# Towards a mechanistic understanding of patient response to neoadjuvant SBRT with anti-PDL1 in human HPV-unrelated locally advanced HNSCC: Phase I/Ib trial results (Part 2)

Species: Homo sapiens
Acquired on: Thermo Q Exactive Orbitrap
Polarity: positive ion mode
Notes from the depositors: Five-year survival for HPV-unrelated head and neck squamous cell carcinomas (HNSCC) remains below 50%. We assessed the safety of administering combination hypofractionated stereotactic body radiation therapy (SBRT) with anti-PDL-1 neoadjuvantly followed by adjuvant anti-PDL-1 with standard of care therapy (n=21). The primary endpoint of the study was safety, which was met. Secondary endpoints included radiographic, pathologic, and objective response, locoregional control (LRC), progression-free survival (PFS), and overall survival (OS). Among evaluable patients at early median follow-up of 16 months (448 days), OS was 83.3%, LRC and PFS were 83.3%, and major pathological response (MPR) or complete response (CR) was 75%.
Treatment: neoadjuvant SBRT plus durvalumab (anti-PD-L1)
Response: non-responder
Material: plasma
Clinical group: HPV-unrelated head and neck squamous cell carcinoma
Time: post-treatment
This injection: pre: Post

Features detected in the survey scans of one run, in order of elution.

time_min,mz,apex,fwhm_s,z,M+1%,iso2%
3.27,272.258,1.2e3,6,-,-,-
3.28,789.560,2.1e3,7,-,-,-
3.28,836.668,1.8e3,5,-,-,-
3.28,116.070,1.8e3,9,-,-,-
3.28,135.117,1.2e3,3,-,-,-
3.29,104.107,1.6e4,3,-,-,-
3.29,181.930,3.9e3,9,-,-,-
3.29,604.311,3.3e3,12,-,-,-
3.29,139.087,2.9e3,13,-,-,-
3.29,198.862,2.8e3,9,-,-,-
3.29,676.546,2.5e3,14,-,-,-
3.29,268.263,2.5e3,31,-,-,-
3.29,215.089,2.4e3,4,-,-,-
3.29,864.519,2.3e3,10,-,-,-
3.29,706.536,2.2e3,5,-,-,-
3.29,430.376,1.9e3,7,-,-,-
3.29,219.976,1.9e3,8,-,-,-
3.29,773.587,1.7e3,7,-,-,-
3.29,139.050,1.5e3,11,-,-,-
3.29,755.539,1.4e3,5,-,-,-
3.30,80.948,1.2e5,10,-,-,-
3.30,121.974,5.9e4,13,-,-,-
3.30,82.945,4.4e4,13,-,-,-
3.30,110.020,2.9e4,23,-,-,-
3.30,90.977,2.7e4,14,-,-,-
3.30,123.971,1.8e4,13,-,-,-
3.30,830.567,1.3e4,9,-,-,-
3.30,138.906,8.9e3,12,-,-,-
3.30,96.922,7.3e3,14,-,-,-
3.30,140.903,6.5e3,9,-,-,-
3.30,79.990,6.4e3,9,-,-,-
3.30,158.964,5.7e3,10,-,-,-
3.30,179.933,5.2e3,11,-,-,-
3.30,107.967,5.0e3,12,-,-,-
3.30,236.998,4.7e3,10,-,-,-
3.30,148.993,4.5e3,7,-,-,-
3.30,770.565,3.6e3,8,1,72,-
3.30,90.507,3.6e3,10,-,-,-
3.30,231.928,2.8e3,12,-,-,-
3.30,809.649,2.7e3,11,-,-,-
3.30,468.419,2.3e3,8,-,-,-
3.30,431.962,2.3e3,4,-,-,-
3.30,888.525,2.2e3,6,-,-,-
3.30,308.041,2.2e3,5,-,-,-
3.30,746.604,2.1e3,8,-,-,-
3.30,792.552,1.9e3,6,-,-,-
3.30,206.894,1.8e3,5,-,-,-
3.30,164.998,1.8e3,10,-,-,-
3.30,172.103,1.8e3,10,-,-,-
3.30,399.308,1.5e3,5,-,-,-
3.30,172.956,6.6e3,15,-,-,-
3.30,723.540,5.9e3,11,-,-,-
3.30,163.001,5.3e3,13,-,-,-
3.30,76.039,4.8e3,4,-,-,-
3.30,306.044,3.5e3,6,-,-,-
3.30,429.965,3.3e3,6,-,-,-
3.30,216.923,3.1e3,11,-,-,-
3.30,790.535,2.6e3,12,-,-,-
3.30,226.951,2.4e3,12,-,-,-
3.30,90.091,1.9e3,14,-,-,-
3.31,81.045,1.6e5,3,1,4,-
3.31,140.082,1.5e5,2,1,5,-
3.31,113.071,1.1e5,3,1,4,-
3.31,99.055,5.9e4,2,-,-,-
3.31,122.071,4.7e4,3,-,-,-
3.31,179.093,4.7e4,2,1,8,-
3.31,95.060,4.4e4,3,-,-,-
3.31,163.098,4.2e4,2,1,8,-
3.31,100.063,3.7e4,4,-,-,-
3.31,136.087,3.2e4,3,-,-,-
3.31,138.066,3.2e4,3,-,-,-
3.31,98.071,3.0e4,2,-,-,-
3.31,85.040,2.9e4,5,-,-,-
3.31,124.051,2.6e4,3,-,-,-
3.31,161.082,2.4e4,3,-,-,-
3.31,71.060,2.2e4,2,-,-,-
3.31,166.097,2.0e4,13,-,-,-
3.31,152.082,1.6e4,2,-,-,-
3.31,120.056,1.5e4,2,-,-,-
3.31,137.082,1.4e4,2,-,-,-
3.31,72.068,1.3e4,5,-,-,-
3.31,149.082,1.2e4,2,-,-,-
3.31,110.071,1.2e4,3,-,-,-
3.31,108.055,1.1e4,3,-,-,-
3.31,175.098,1.1e4,3,-,-,-
3.31,135.066,1.1e4,3,-,-,-
3.31,148.087,1.1e4,2,-,-,-
3.31,134.071,1.0e4,3,-,-,-
3.31,72.044,1.0e4,4,-,-,-
3.31,218.103,1.0e4,2,-,-,-
3.31,160.074,9.8e3,3,-,-,-
3.31,121.063,8.7e3,3,-,-,-
3.31,154.097,8.6e3,4,-,-,-
3.31,100.039,8.6e3,3,-,-,-
3.31,96.056,8.5e3,4,-,-,-
3.31,135.079,8.4e3,3,-,-,-
3.31,117.066,8.3e3,4,-,-,-
3.31,165.077,8.2e3,3,-,-,-
3.31,154.990,7.6e3,26,-,-,-
3.31,200.093,7.6e3,3,-,-,-
3.31,177.077,7.3e3,2,-,-,-
3.31,68.050,7.1e3,5,-,-,-
3.31,107.060,6.8e3,3,-,-,-
3.31,98.047,6.6e3,5,-,-,-
3.31,75.055,6.6e3,5,-,-,-
3.31,109.076,6.6e3,4,-,-,-
3.31,429.372,6.4e3,8,-,-,-
3.31,167.093,6.4e3,4,-,-,-
3.31,188.093,6.1e3,3,-,-,-
3.31,147.066,6.1e3,2,-,-,-
3.31,132.055,5.9e3,5,-,-,-
3.31,126.066,5.9e3,4,-,-,-
3.31,150.066,5.8e3,3,-,-,-
3.31,150.103,5.5e3,3,-,-,-
3.31,123.055,5.3e3,7,-,-,-
3.31,127.087,5.3e3,3,-,-,-
3.31,153.090,5.0e3,5,-,-,-
3.31,202.109,4.8e3,3,-,-,-
3.31,96.068,4.7e3,5,-,-,-
3.31,87.055,4.5e3,3,-,-,-
3.31,197.103,4.3e3,7,-,-,-
3.31,689.559,4.3e3,9,-,-,-
3.31,159.076,4.2e3,6,-,-,-
3.31,193.108,4.1e3,4,-,-,-
3.31,111.055,4.0e3,9,-,-,-
3.31,177.113,3.9e3,3,-,-,-
3.31,174.090,3.3e3,4,-,-,-
3.31,151.098,3.3e3,5,-,-,-
3.31,189.113,3.3e3,3,-,-,-
3.31,139.074,3.2e3,5,-,-,-
3.31,133.063,3.2e3,4,-,-,-
3.31,97.063,2.9e3,4,-,-,-
3.31,86.060,2.5e3,3,-,-,-
3.31,82.052,2.4e3,4,-,-,-
3.31,129.066,2.3e3,4,-,-,-
3.31,110.521,2.3e3,6,-,-,-
3.31,261.131,2.2e3,15,-,-,-
3.31,112.063,2.0e3,5,-,-,-
3.31,112.087,1.7e3,5,-,-,-
3.31,256.151,1.4e3,5,-,-,-
3.31,429.318,1.3e3,3,-,-,-
3.32,213.983,5.8e3,15,-,-,-
3.32,106.001,3.1e3,13,-,-,-
3.32,795.067,2.7e3,13,-,-,-
3.32,727.565,2.2e3,14,-,-,-
3.32,784.077,2.1e3,14,-,-,-
3.32,774.539,2.0e3,3,-,-,-
3.32,164.143,1.9e3,13,-,-,-
3.33,118.050,2.4e3,4,-,-,-
3.33,821.585,1.8e3,4,-,-,-
3.33,141.066,1.8e3,4,-,-,-
3.33,132.102,1.6e3,6,-,-,-
3.34,838.509,6.0e3,13,1,51,-
3.34,840.521,3.6e3,10,-,-,-
3.34,800.671,2.2e3,5,-,-,-
3.34,741.527,2.2e3,4,-,-,-
3.34,743.575,2.1e3,8,-,-,-
3.34,767.541,1.6e3,8,-,-,-
3.35,182.985,1.0e4,23,-,-,-
3.35,148.935,3.9e3,11,-,-,-
3.35,106.950,2.6e3,7,-,-,-
3.35,140.996,1.7e3,21,-,-,-
3.35,157.988,1.7e3,4,-,-,-
3.35,196.017,1.6e3,14,-,-,-
3.35,235.180,1.3e3,5,-,-,-
3.36,217.979,6.7e3,15,-,-,-
3.36,174.953,1.7e3,13,-,-,-
3.37,140.082,8.2e4,2,-,-,-
3.37,366.373,1.9e4,4,1,28,-
3.37,161.082,1.4e4,10,-,-,-
3.37,218.103,4.6e3,10,-,-,-
3.37,740.521,2.6e3,11,-,-,-
3.37,177.113,2.5e3,7,-,-,-
3.37,868.549,1.3e3,4,-,-,-
3.37,140.991,2.2e3,12,-,-,-
3.38,110.522,3.3e3,16,-,-,-
3.38,138.995,3.0e3,11,-,-,-
3.38,224.011,2.7e3,6,-,-,-
3.38,171.943,2.6e3,5,-,-,-
3.38,90.091,2.1e3,12,-,-,-
3.38,133.530,1.8e3,8,-,-,-
3.38,115.095,1.5e3,4,-,-,-
3.38,364.357,1.3e3,5,-,-,-
3.39,103.955,1.4e5,19,1,3,-
3.39,80.948,1.3e5,3,-,-,-
3.39,411.265,7.2e4,4,1,26,4
3.39,484.354,6.1e4,3,1,30,5
3.39,102.091,5.8e4,20,-,-,-
3.39,489.310,5.0e4,4,1,22,-
3.39,118.086,4.8e4,43,-,-,-
3.39,512.386,2.4e4,4,1,33,-
3.39,132.003,1.6e4,15,-,-,-
3.39,284.294,1.4e4,2,-,-,-
3.39,149.082,9.6e3,6,-,-,-
3.39,526.364,7.5e3,3,-,-,-
3.39,123.964,6.2e3,21,-,-,-
3.39,116.107,5.7e3,5,-,-,-
3.39,132.035,4.4e3,4,-,-,-
3.39,142.123,3.9e3,10,-,-,-
3.39,383.313,3.6e3,2,-,-,-
3.39,252.174,3.5e3,5,-,-,-
3.39,225.196,3.4e3,4,-,-,-
3.39,467.328,3.0e3,5,-,-,-
3.39,782.060,2.9e3,15,-,-,-
3.39,120.102,2.6e3,30,-,-,-
3.39,152.047,2.3e3,15,-,-,-
3.39,187.071,2.3e3,4,-,-,-
3.39,125.107,2.0e3,7,-,-,-
3.39,155.154,1.9e3,14,-,-,-
3.39,180.138,1.9e3,11,-,-,-
3.39,274.274,1.8e3,5,-,-,-
3.39,130.050,1.3e3,4,-,-,-
3.40,122.071,1.9e4,10,-,-,-
3.40,136.087,1.6e4,7,-,-,-
3.40,120.056,8.6e3,8,-,-,-
3.40,100.039,6.0e3,6,-,-,-
3.40,148.087,5.6e3,7,-,-,-
3.40,85.076,5.3e3,5,-,-,-
3.40,505.283,4.4e3,4,-,-,-
3.40,203.933,4.3e3,14,-,-,-
3.40,115.086,3.3e3,21,-,-,-
3.40,94.052,3.3e3,7,-,-,-
3.40,112.087,2.6e3,3,-,-,-
3.40,109.022,2.0e3,4,-,-,-
3.40,106.957,1.9e3,12,-,-,-
3.40,96.064,1.8e3,3,-,-,-
3.40,114.066,1.7e3,5,-,-,-
3.40,215.125,1.6e3,4,-,-,-
3.41,310.310,8.8e4,3,1,18,-
3.41,724.525,2.4e3,7,-,-,-
3.42,81.045,1.2e5,4,-,-,-
3.42,99.055,4.9e4,4,-,-,-
3.42,85.040,2.3e4,4,-,-,-
3.42,98.071,2.2e4,4,-,-,-
3.42,108.055,8.6e3,3,-,-,-
3.42,152.082,8.2e3,6,-,-,-
3.42,206.103,2.6e3,6,-,-,-
3.42,112.063,2.6e3,3,-,-,-
3.42,97.040,2.5e3,5,-,-,-
3.42,191.093,2.3e3,8,-,-,-
3.42,86.060,2.2e3,9,-,-,-
3.42,129.066,2.2e3,5,-,-,-
3.42,299.110,2.0e3,8,-,-,-
3.42,438.378,1.6e3,9,-,-,-
3.42,123.066,1.6e3,5,-,-,-
3.43,100.063,2.6e4,4,-,-,-
3.43,163.098,2.2e4,8,1,12,-
3.43,148.987,1.9e3,11,-,-,-
3.43,79.042,1.8e3,8,-,-,-
3.43,229.199,1.8e3,13,-,-,-
3.44,147.066,2.8e3,7,-,-,-
3.44,137.025,2.3e3,15,-,-,-
3.44,176.105,2.1e3,7,-,-,-
3.44,227.154,1.6e3,6,-,-,-
3.44,189.113,1.5e3,5,-,-,-
3.45,128.107,4.8e3,17,-,-,-
3.45,112.519,2.0e3,21,-,-,-
3.45,184.133,1.6e3,4,-,-,-
3.46,100.076,2.9e4,43,-,-,-
3.46,368.425,4.0e3,25,-,-,-
3.46,132.035,2.2e3,3,-,-,-
3.46,107.070,2.1e3,18,-,-,-
3.46,213.142,1.8e3,9,-,-,-
3.46,70.048,1.5e3,8,-,-,-
3.47,666.368,2.4e4,3,1,34,-
3.47,79.990,8.8e3,2,-,-,-
3.47,134.071,6.2e3,19,-,-,-
3.47,90.507,3.5e3,16,-,-,-
3.47,148.112,2.9e3,27,-,-,-
3.47,694.399,2.8e3,3,-,-,-
3.47,106.950,2.7e3,4,-,-,-
3.47,212.164,2.6e3,12,-,-,-
3.47,252.174,2.3e3,9,-,-,-
3.48,638.337,2.8e4,3,1,38,-
3.48,659.266,7.0e3,4,-,-,-
3.48,621.310,2.3e4,3,1,30,-
3.48,643.292,1.8e4,3,1,36,-
3.48,724.258,1.3e4,3,1,38,48
3.48,680.347,6.0e3,2,-,-,-
3.48,198.185,2.0e3,10,-,-,-
3.48,144.138,1.6e3,8,-,-,-
3.49,744.587,1.8e3,6,-,-,-
3.49,126.074,1.2e3,6,-,-,-
3.50,336.326,1.6e5,2,1,22,-
3.50,81.045,7.4e4,2,-,-,-
3.50,369.351,4.0e4,5,1,28,-
3.50,99.055,2.5e4,3,-,-,-
3.50,98.071,1.3e4,2,-,-,-
3.50,85.040,1.3e4,3,-,-,-
3.50,281.164,1.3e4,22,-,-,-
3.50,767.576,8.5e3,3,-,-,-
3.50,226.180,8.0e3,6,-,-,-
3.50,796.524,6.2e3,3,1,50,-
3.50,769.592,5.8e3,4,-,-,-
3.50,109.076,5.8e3,2,-,-,-
3.50,792.589,5.4e3,11,1,43,-
3.50,795.608,3.6e3,3,-,-,-
3.50,814.627,2.9e3,8,-,-,-
3.50,164.143,2.7e3,5,-,-,-
3.50,550.627,2.7e3,4,-,-,-
3.50,746.604,2.1e3,7,-,-,-
3.50,135.117,1.9e3,8,-,-,-
3.50,176.093,1.4e3,7,-,-,-
3.50,296.294,1.2e3,3,-,-,-
3.51,105.953,5.8e4,14,-,-,-
3.51,104.107,2.7e4,5,-,-,-
3.51,136.022,2.1e4,27,-,-,-
3.51,122.924,6.1e3,9,-,-,-
3.51,91.504,2.6e3,6,-,-,-
3.51,744.553,2.2e3,2,-,-,-
3.51,139.050,1.7e3,15,-,-,-
3.52,120.025,3.8e3,7,-,-,-
3.52,364.357,2.5e3,13,-,-,-
3.52,129.958,2.3e3,8,-,-,-
3.52,85.067,1.7e3,4,-,-,-
3.53,269.201,1.1e3,3,-,-,-
3.54,171.943,1.4e3,8,-,-,-
3.54,284.294,2.3e3,3,-,-,-
3.55,130.050,1.1e3,3,-,-,-
3.56,105.953,5.4e4,2,-,-,-
3.56,611.184,9.4e3,8,-,-,-
3.56,612.182,8.5e3,7,-,-,-
3.56,200.070,5.3e3,8,-,-,-
3.56,192.138,2.8e3,6,-,-,-
3.56,733.556,2.3e3,9,-,-,-
3.56,214.180,2.3e3,18,-,-,-
3.56,172.103,2.3e3,17,-,-,-
3.56,184.112,2.1e3,20,-,-,-
3.56,730.537,2.0e3,9,-,-,-
3.56,753.558,1.9e3,4,-,-,-
3.56,254.190,1.8e3,5,-,-,-
3.56,227.010,1.8e3,10,-,-,-
3.56,148.987,1.8e3,4,-,-,-
3.56,763.594,1.8e3,5,-,-,-
3.56,746.567,1.6e3,7,-,-,-
3.58,81.045,1.5e5,6,-,-,-
3.58,113.071,1.0e5,7,-,-,-
3.58,71.060,1.8e4,5,-,-,-
3.58,72.044,8.0e3,5,-,-,-
3.58,100.039,7.2e3,6,-,-,-
3.58,76.039,5.8e3,4,-,-,-
3.58,233.110,5.3e3,22,-,-,-
3.58,184.073,4.5e3,3,-,-,-
3.58,136.062,3.2e3,11,-,-,-
3.58,790.535,2.1e3,4,-,-,-
3.58,226.951,1.9e3,4,-,-,-
3.59,140.082,9.1e4,3,1,7,-
3.59,171.149,2.8e4,59,-,-,-
3.59,610.183,1.6e4,8,-,-,-
3.59,84.044,1.4e4,37,-,-,-
3.59,125.071,1.3e4,13,-,-,-
3.59,84.057,1.1e4,5,-,-,-
3.59,558.095,7.3e3,3,-,-,-
3.59,173.078,6.6e3,14,-,-,-
3.59,732.553,5.8e3,4,-,-,-
3.59,835.602,5.7e3,4,-,-,-
3.59,748.526,4.2e3,3,1,50,-
3.59,103.050,3.7e3,9,-,-,-
3.59,216.981,3.6e3,10,-,-,-
3.59,172.975,2.5e3,14,-,-,-
3.59,215.125,2.1e3,4,-,-,-
3.59,126.103,2.1e3,6,-,-,-
3.59,793.559,1.8e3,2,-,-,-
3.59,185.989,1.1e3,5,-,-,-
3.60,862.625,8.4e3,7,1,53,-
3.60,559.092,7.6e3,2,-,-,-
3.60,174.957,6.3e3,10,-,-,-
3.60,740.521,3.5e3,8,-,-,-
3.60,539.163,3.0e3,6,-,-,-
3.60,613.182,2.9e3,9,-,-,-
3.60,774.542,2.9e3,6,-,-,-
3.60,778.535,2.7e3,5,-,-,-
3.60,724.526,2.3e3,9,-,-,-
3.60,569.340,2.3e3,13,-,-,-
3.60,208.015,2.2e3,24,-,-,-
3.60,103.075,2.0e3,8,-,-,-
3.60,717.590,1.7e3,7,-,-,-
3.60,182.022,1.6e3,10,-,-,-
3.60,296.295,1.5e3,3,-,-,-
3.60,85.040,3.0e4,6,-,-,-
3.61,132.035,4.6e3,6,-,-,-
3.61,155.118,3.7e3,11,-,-,-
3.61,116.082,1.8e3,9,-,-,-
3.61,158.986,1.7e3,19,-,-,-
3.62,99.055,5.9e4,2,1,5,-
3.62,100.063,4.1e4,5,-,-,-
3.62,163.098,3.5e4,7,1,8,-
3.62,98.071,3.0e4,3,-,-,-
3.62,122.071,2.2e4,7,-,-,-
3.62,138.066,2.2e4,8,-,-,-
3.62,124.051,1.9e4,6,-,-,-
3.62,110.071,1.2e4,7,-,-,-
3.62,152.082,1.2e4,5,-,-,-
3.62,120.055,1.1e4,7,-,-,-
3.62,108.055,1.0e4,4,-,-,-
3.62,96.055,8.5e3,5,-,-,-
3.62,114.074,6.6e3,6,-,-,-
3.62,165.077,6.5e3,5,-,-,-
3.62,82.048,6.5e3,6,-,-,-
3.62,107.060,6.1e3,5,-,-,-
